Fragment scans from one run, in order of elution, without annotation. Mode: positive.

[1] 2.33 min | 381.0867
strong (>30%): 196.878 212.852 245.955
medium (5-30%): 174.896 175.120 180.905 198.876 205.118 208.973 214.851 229.981 231.938 232.959 236.041

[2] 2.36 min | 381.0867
strong (>30%): 146.045 175.120 205.119
medium (5-30%): 116.071 140.069 158.093 159.076 165.100 188.092 198.085 206.122 227.101 236.041 245.954

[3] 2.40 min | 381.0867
strong (>30%): 146.045 205.119
medium (5-30%): 147.048 175.119 188.092 206.103 206.122
weak (<5%): 140.068 159.076 207.124 227.101

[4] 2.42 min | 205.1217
strong (>30%): 146.045
medium (5-30%): 118.086 128.034 147.048 188.092

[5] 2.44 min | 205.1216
strong (>30%): 146.045
medium (5-30%): 118.086 128.034 147.048 188.092

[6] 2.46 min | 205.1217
strong (>30%): 146.045
medium (5-30%): 118.086 128.034 147.048 188.092

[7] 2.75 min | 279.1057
strong (>30%): 133.032 150.058 168.066
medium (5-30%): 122.060 130.050 134.035 147.092 170.064 216.069
weak (<5%): 131.016 135.028 151.061 169.069 262.075

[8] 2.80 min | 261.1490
strong (>30%): 128.034 130.050 132.102 170.118 198.113
medium (5-30%): 129.038 142.050 143.118 152.107 170.082 199.116 244.118
weak (<5%): 171.121 197.129

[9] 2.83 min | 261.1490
strong (>30%): 128.034 130.050 132.102 170.118 198.113
medium (5-30%): 142.050 143.118 152.107 170.082 197.129 199.116 244.118
weak (<5%): 169.086 171.121

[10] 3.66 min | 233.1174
strong (>30%): 170.082
medium (5-30%): 124.076 130.050 142.087 171.085 216.087
weak (<5%): 143.090 169.098 175.050 189.066 217.061

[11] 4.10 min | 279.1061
strong (>30%): 133.032 150.059 168.066
medium (5-30%): 122.060 130.050 134.035 170.064 216.069
weak (<5%): 131.016 135.028 142.050 151.062 169.069 262.075

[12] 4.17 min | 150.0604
strong (>30%): 133.032
medium (5-30%): 125.107 130.049 134.035 135.029 150.058
weak (<5%): 110.006 122.097 130.064 134.096

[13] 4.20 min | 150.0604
strong (>30%): 133.032
medium (5-30%): 110.009 125.106 130.050 134.036 135.028
weak (<5%): 148.063 150.057

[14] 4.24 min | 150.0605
strong (>30%): 133.033
medium (5-30%): 110.010 122.060 122.096 125.106 130.049 134.035 134.097 135.030 150.058
weak (<5%): 135.078 137.047

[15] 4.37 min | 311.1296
strong (>30%): 123.044 136.076 165.055
medium (5-30%): 119.049 130.050 137.079 147.044 166.058 182.081 202.087 248.092 294.098
weak (<5%): 148.048 203.090

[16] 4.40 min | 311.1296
strong (>30%): 123.044 136.076 165.055
medium (5-30%): 119.049 130.050 137.079 147.044 166.058 182.082 202.087 248.092
weak (<5%): 148.048 203.090 294.098

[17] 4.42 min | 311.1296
strong (>30%): 123.044 136.076 165.055
medium (5-30%): 119.049 130.050 137.079 147.044 166.058 182.082 202.087 248.092
weak (<5%): 148.048 203.090 294.098

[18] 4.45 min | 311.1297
strong (>30%): 123.044 136.076 165.055
medium (5-30%): 119.049 130.050 137.079 147.044 166.058 182.082 202.087 248.092 294.098
weak (<5%): 148.048 203.090

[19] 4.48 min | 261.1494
strong (>30%): 130.050 132.102 142.050 169.086 198.113 244.118
medium (5-30%): 114.055 133.105 152.107 170.118 197.129 199.116
weak (<5%): 143.054 245.122

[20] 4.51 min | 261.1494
strong (>30%): 130.050 132.102 142.050 169.086 198.113 244.118
medium (5-30%): 114.055 152.107 170.118 197.129 199.116
weak (<5%): 131.053 133.106 245.121

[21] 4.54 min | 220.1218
strong (>30%): 124.076 142.086 184.097 202.108
medium (5-30%): 116.034 125.079 156.102 160.097 166.086 220.118
weak (<5%): 143.090 174.113 185.101 203.111

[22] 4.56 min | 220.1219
strong (>30%): 124.076 142.086 184.097 202.108
medium (5-30%): 116.034 125.079 160.097 166.087 220.118
weak (<5%): 143.090 156.102 174.113 185.100 203.111

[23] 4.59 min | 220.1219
strong (>30%): 124.076 142.086 184.097 202.108
medium (5-30%): 116.034 125.079 156.102 160.097 166.086 220.119
weak (<5%): 143.090 174.113 185.101 203.111

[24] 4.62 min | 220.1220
strong (>30%): 124.076 142.086 184.097 202.108
medium (5-30%): 116.034 125.079 136.062 156.102 158.060 160.097 166.087 185.100 220.119
weak (<5%): 203.111

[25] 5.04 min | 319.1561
strong (>30%): 130.086 196.097 242.103
medium (5-30%): 128.034 130.050 131.090 144.102 168.102 197.101 243.106
weak (<5%): 148.097 190.108 214.108 256.118

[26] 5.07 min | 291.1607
strong (>30%): 116.107 162.113 168.066 170.081 185.092
medium (5-30%): 120.081 128.034 130.050 140.071 155.082 167.082 188.092 214.071 231.098

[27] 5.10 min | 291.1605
strong (>30%): 116.107 162.113 168.066 170.081 185.092
medium (5-30%): 120.081 128.034 130.050 140.071 155.082 167.082 188.092 214.071 231.098

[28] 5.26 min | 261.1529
strong (>30%): 130.050 132.102 170.118 198.113
medium (5-30%): 142.050 152.107 171.121 197.129 199.116 244.118
weak (<5%): 114.055 131.053 133.105 245.122

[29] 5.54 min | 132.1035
strong (>30%): 117.057 130.065
medium (5-30%): 115.054 118.059 130.050 130.087 132.101

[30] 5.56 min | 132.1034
strong (>30%): 115.054 117.058 130.065
medium (5-30%): 118.060 128.051 130.050

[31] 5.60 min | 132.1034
strong (>30%): 117.057 130.065
medium (5-30%): 115.054 116.057 118.063
weak (<5%): 115.038

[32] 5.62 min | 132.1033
strong (>30%): 115.055 117.057 130.065
medium (5-30%): 115.039 116.058 118.060
weak (<5%): 128.051

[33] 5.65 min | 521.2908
strong (>30%): 132.102 261.145
medium (5-30%): 130.050 133.105 198.113 244.118 262.148
weak (<5%): 199.116 243.134 245.121

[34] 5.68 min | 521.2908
strong (>30%): 132.102 261.145
medium (5-30%): 130.050 133.105 198.113 244.118 262.148
weak (<5%): 199.116 243.134 245.121

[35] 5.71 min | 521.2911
strong (>30%): 132.102 261.145
medium (5-30%): 130.050 198.113 244.118 262.148
weak (<5%): 133.105 243.134 245.122

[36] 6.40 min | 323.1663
strong (>30%): 128.034
medium (5-30%): 129.038 143.118 170.081

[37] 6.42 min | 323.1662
strong (>30%): 128.034
medium (5-30%): 129.038 143.118 170.081

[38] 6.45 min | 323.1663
strong (>30%): 128.034
medium (5-30%): 129.038 143.118 170.081

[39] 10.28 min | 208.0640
strong (>30%): 134.060 162.055 208.061
medium (5-30%): 107.049 120.045 121.029 135.064 163.059
weak (<5%): 122.032

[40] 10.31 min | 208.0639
strong (>30%): 134.060 162.055 208.061
medium (5-30%): 107.049 120.045 121.029 135.064 163.059
weak (<5%): 122.032

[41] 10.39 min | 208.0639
strong (>30%): 134.060 162.055 208.061
medium (5-30%): 107.049 120.045 121.029 135.064 163.059

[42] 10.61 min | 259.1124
strong (>30%): 157.076 159.092
medium (5-30%): 130.065 132.081 142.065 158.080 160.095 185.071
weak (<5%): 117.057 133.084 158.096 160.076 186.092 215.118

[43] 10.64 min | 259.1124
strong (>30%): 157.076 159.092
medium (5-30%): 130.065 132.081 142.065 158.080 160.095 185.071
weak (<5%): 117.057 133.084 158.097 160.076 186.092 215.118

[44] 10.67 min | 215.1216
strong (>30%): 132.081 159.092
medium (5-30%): 130.065 142.065 160.095
weak (<5%): 115.054 117.057 133.084 158.084 160.076

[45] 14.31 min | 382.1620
strong (>30%): 182.050 194.050 250.113
medium (5-30%): 183.052 251.115
weak (<5%): 184.046 195.053 252.109

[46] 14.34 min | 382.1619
strong (>30%): 182.050 194.050 250.113
medium (5-30%): 183.052 251.115
weak (<5%): 184.046 195.053 252.109

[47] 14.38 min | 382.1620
strong (>30%): 182.050 194.050 250.112
medium (5-30%): 183.052 251.115
weak (<5%): 184.046 195.053 252.109

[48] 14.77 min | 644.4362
strong (>30%): 145.097 278.135 367.296
medium (5-30%): 128.071 171.077 191.103 214.119 223.206 232.130 250.140 260.125 279.138 368.299 385.307

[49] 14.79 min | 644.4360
strong (>30%): 145.097 278.135 367.296
medium (5-30%): 128.071 171.077 191.103 214.119 223.206 232.130 250.140 260.125 279.138 368.299 385.306

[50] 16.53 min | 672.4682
strong (>30%): 145.097 278.135 395.327
medium (5-30%): 128.071 171.077 191.103 214.119 232.130 250.140 251.238 260.125 279.138 396.331 413.338

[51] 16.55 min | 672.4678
strong (>30%): 145.097 278.135 395.327
medium (5-30%): 128.071 171.077 191.103 214.119 232.130 250.140 251.237 260.124 279.138 396.331 413.338

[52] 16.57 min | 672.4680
strong (>30%): 145.097 278.135 395.327
medium (5-30%): 128.071 171.077 191.103 214.119 232.129 250.140 251.237 260.124 279.138 396.330 413.338

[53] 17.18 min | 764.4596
strong (>30%): 145.097 367.296 380.146 746.434
medium (5-30%): 171.077 223.206 278.135 362.135 368.299 381.149 385.307 398.156 644.424 747.437

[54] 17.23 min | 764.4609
strong (>30%): 145.097 367.296 380.145 746.434
medium (5-30%): 171.077 223.206 278.135 362.135 368.299 381.149 385.306 398.156 644.423 747.437

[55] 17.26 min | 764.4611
strong (>30%): 145.097 367.296 380.145 746.434
medium (5-30%): 171.077 223.206 278.135 362.135 368.299 381.148 385.306 398.156 644.423 747.437

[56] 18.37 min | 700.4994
strong (>30%): 145.097 278.135 423.358
medium (5-30%): 128.071 171.077 191.103 214.119 232.130 250.140 260.124 279.138 279.269 424.362 441.369

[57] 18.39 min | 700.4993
strong (>30%): 145.097 278.135 423.358
medium (5-30%): 128.071 171.077 191.103 214.119 232.130 250.140 260.124 279.138 279.269 424.362 441.369

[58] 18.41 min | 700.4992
strong (>30%): 145.097 278.135 423.358
medium (5-30%): 128.071 171.077 191.103 214.119 232.130 250.140 260.124 279.138 279.269 424.362 441.369

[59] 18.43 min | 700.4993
strong (>30%): 145.097 278.135 423.358
medium (5-30%): 128.071 171.077 191.103 214.119 232.130 250.140 260.124 279.138 279.269 424.362 441.369

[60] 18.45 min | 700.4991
strong (>30%): 145.097 278.135 423.358
medium (5-30%): 128.071 171.077 191.103 214.119 232.129 250.140 260.124 279.138 279.269 424.361 441.369

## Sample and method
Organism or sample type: Nocardia cyriacigeorgica
Mass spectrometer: 6520 Quadrupole Time-of-Flight LC/MS
Study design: Nocardia strains were cultured and their mycelial methanol extracts, with gallium added to bind siderophores, were profiled by LC-MS to find nocobactin-like and mycobactin-type siderophores. The study relates biosynthetic gene cluster variation to structural variation across strains.
Strain: GUH-2
Extract: methanol with gallium sulfate
Material: mycelium extract
Dataset: Nocardia siderophores of selected strains
